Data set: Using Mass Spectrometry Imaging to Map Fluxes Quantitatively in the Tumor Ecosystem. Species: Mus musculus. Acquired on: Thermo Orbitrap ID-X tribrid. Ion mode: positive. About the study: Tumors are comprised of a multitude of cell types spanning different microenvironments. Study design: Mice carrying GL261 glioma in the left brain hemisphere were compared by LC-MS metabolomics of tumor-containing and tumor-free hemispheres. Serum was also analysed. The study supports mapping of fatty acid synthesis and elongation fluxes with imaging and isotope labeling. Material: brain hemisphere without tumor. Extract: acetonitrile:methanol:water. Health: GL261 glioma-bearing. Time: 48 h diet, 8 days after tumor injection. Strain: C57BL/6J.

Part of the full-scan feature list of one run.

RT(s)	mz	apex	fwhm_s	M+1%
433	431.047	3.0e4	11	-
433	569.056	2.8e4	11	-
433	121.966	2.5e4	81	-
433	436.064	2.0e4	13	38
433	112.050	1.8e4	21	-
433	247.129	1.6e4	9	-
433	241.159	1.3e4	13	-
433	251.142	1.2e4	11	-
433	237.146	9.6e3	11	-
433	102.045	7.9e3	9	-
433	576.976	6.7e3	7	-
433	250.139	5.7e3	7	-
433	236.143	5.4e3	11	-
433	698.898	3.4e3	11	-
433	162.076	3.3e3	26	-
435	88.067	7.3e4	7	-
435	152.074	4.8e4	17	-
435	88.058	4.5e4	7	-
435	153.077	4.2e4	22	-
435	151.071	4.0e4	15	-
435	150.085	2.7e4	7	-
435	89.050	2.5e4	15	-
435	90.053	2.4e4	7	-
435	89.069	2.2e4	9	-
435	133.078	2.1e4	11	-
435	85.048	1.6e4	9	-
435	86.060	1.5e4	7	-
435	132.055	1.4e4	9	-
435	574.073	1.3e4	11	-
435	162.112	1.3e4	6	-
435	84.044	8.2e3	13	-
435	103.075	6.8e3	18	-
435	106.068	5.5e3	24	-
437	148.122	4.4e4	7	12
437	338.084	1.8e4	7	-
437	335.074	1.2e4	9	-
437	97.028	8.4e3	9	-
437	465.078	6.3e3	9	-
437	450.019	6.1e3	11	-
437	556.794	4.1e3	13	-
437	129.066	2.8e3	39	-
439	760.585	4.4e4	18	-
439	299.970	3.1e4	24	-
439	422.979	1.2e4	20	-
439	90.091	1.1e4	7	-
439	736.576	1.0e4	17	65
439	789.619	1.0e4	18	-
439	86.096	9.8e3	9	-
439	84.044	7.5e3	20	-
439	111.055	6.1e3	58	-
439	185.070	5.1e3	9	-
439	182.190	3.5e3	30	-
441	731.607	4.1e4	34	53
441	148.060	1.5e4	7	-
441	401.918	1.4e4	13	-
441	279.048	1.4e4	7	-
441	358.876	1.1e4	11	-
441	396.861	9.7e3	7	-
441	95.060	8.3e3	20	-
441	123.080	8.1e3	26	-
441	810.601	5.7e3	28	-
441	88.076	5.5e3	9	-
441	476.827	5.5e3	20	-
441	172.116	5.5e3	70	-
441	221.077	5.3e3	13	-
441	519.869	5.2e3	9	-
443	338.077	7.6e4	9	8
443	147.121	6.5e4	13	-
443	312.105	4.1e4	20	-
443	308.091	3.5e4	34	26
443	216.087	3.5e4	9	-
443	341.086	3.3e4	9	-
443	237.127	3.0e4	9	-
443	203.049	2.6e4	11	-
443	146.116	2.5e4	13	-
443	315.115	2.0e4	19	21
443	256.928	1.9e4	11	-
443	233.109	1.9e4	9	-
443	236.123	1.7e4	11	-
443	149.128	1.6e4	13	-
443	198.094	1.3e4	7	-
443	310.098	1.2e4	32	-
443	185.074	1.0e4	13	-
443	120.066	1.0e4	28	-
443	316.895	8.0e3	17	-
443	239.133	7.6e3	7	-
443	149.064	7.0e3	47	-
443	313.102	6.9e3	20	-
443	439.903	6.8e3	11	-
443	284.080	6.2e3	11	-
443	170.117	5.6e3	17	-
443	768.553	5.4e3	45	-
443	102.055	5.4e3	34	-
443	219.097	5.4e3	7	-
443	249.046	5.3e3	32	-
443	343.012	4.8e3	15	-
443	315.103	4.7e3	15	-
443	359.937	3.3e3	15	-
445	313.108	7.6e4	17	-
445	734.570	7.1e4	18	39
